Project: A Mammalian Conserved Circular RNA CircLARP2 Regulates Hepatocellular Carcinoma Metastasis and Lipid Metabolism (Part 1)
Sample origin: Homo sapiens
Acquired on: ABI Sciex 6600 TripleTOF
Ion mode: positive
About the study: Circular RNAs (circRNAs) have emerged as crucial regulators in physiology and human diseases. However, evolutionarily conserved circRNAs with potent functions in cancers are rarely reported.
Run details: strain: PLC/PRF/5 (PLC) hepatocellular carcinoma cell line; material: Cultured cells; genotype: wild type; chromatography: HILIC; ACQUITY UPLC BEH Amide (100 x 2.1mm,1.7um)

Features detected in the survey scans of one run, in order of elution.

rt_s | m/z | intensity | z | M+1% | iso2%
909 | 856.7133 | 4.6e6 | 1 | 57 | -
909 | 882.7283 | 3.8e6 | 1 | 68 | -
909 | 740.6123 | 3.4e6 | 1 | 53 | -
909 | 310.3096 | 2.3e6 | - | - | -
909 | 845.7464 | 2.1e6 | 1 | 50 | -
909 | 887.7275 | 2.0e6 | - | - | -
909 | 912.7393 | 1.8e6 | 1 | 60 | -
909 | 730.5825 | 1.7e6 | 1 | 44 | 35
912 | 638.6428 | 2.1e6 | 1 | 56 | -
913 | 886.7243 | 2.8e6 | - | - | -
915 | 698.6410 | 2.9e6 | - | - | -
915 | 288.9214 | 1.8e6 | - | - | -
918 | 536.4371 | 4.0e6 | 1 | 44 | 10
922 | 817.6093 | 1.8e6 | 1 | 61 | 19
923 | 840.6855 | 3.2e6 | 1 | 63 | 22
923 | 795.6281 | 1.8e6 | 1 | 61 | 19
924 | 832.7133 | 2.4e6 | 1 | 52 | 17
925 | 686.6409 | 1.5e7 | 1 | 49 | 12
925 | 702.6147 | 1.8e6 | - | - | -
927 | 674.6409 | 1.2e7 | 1 | 47 | 11
927 | 634.6484 | 6.2e6 | 1 | 44 | 10
927 | 1345.9159 | 2.8e6 | 1 | 90 | 46
927 | 1367.8974 | 2.0e6 | 1 | 82 | 38
927 | 1362.9426 | 2.0e6 | 1 | 82 | 34
928 | 622.6485 | 4.7e6 | 1 | 53 | 13
928 | 858.7288 | 3.1e6 | 1 | 50 | 16
928 | 383.3300 | 2.1e6 | 1 | 30 | -
930 | 602.6224 | 3.3e6 | 1 | 44 | 14
931 | 564.6068 | 1.7e6 | 1 | 40 | -
932 | 1371.9317 | 5.9e6 | 1 | 87 | 40
932 | 1388.9581 | 4.1e6 | 1 | 86 | 42
932 | 1393.9128 | 3.0e6 | 1 | 88 | 41
934 | 686.6408 | 1.5e7 | 1 | 51 | 12
934 | 664.6589 | 1.0e7 | 1 | 50 | 13
934 | 926.7555 | 3.0e6 | 1 | 58 | 21
934 | 628.6378 | 2.5e6 | 1 | 56 | 13
937 | 874.7240 | 6.4e6 | 1 | 51 | 16
937 | 1054.2952 | 3.2e6 | 1 | 99 | 93
937 | 1419.9271 | 3.2e6 | 1 | 79 | 48
938 | 941.8027 | 1.2e7 | 1 | 61 | 22
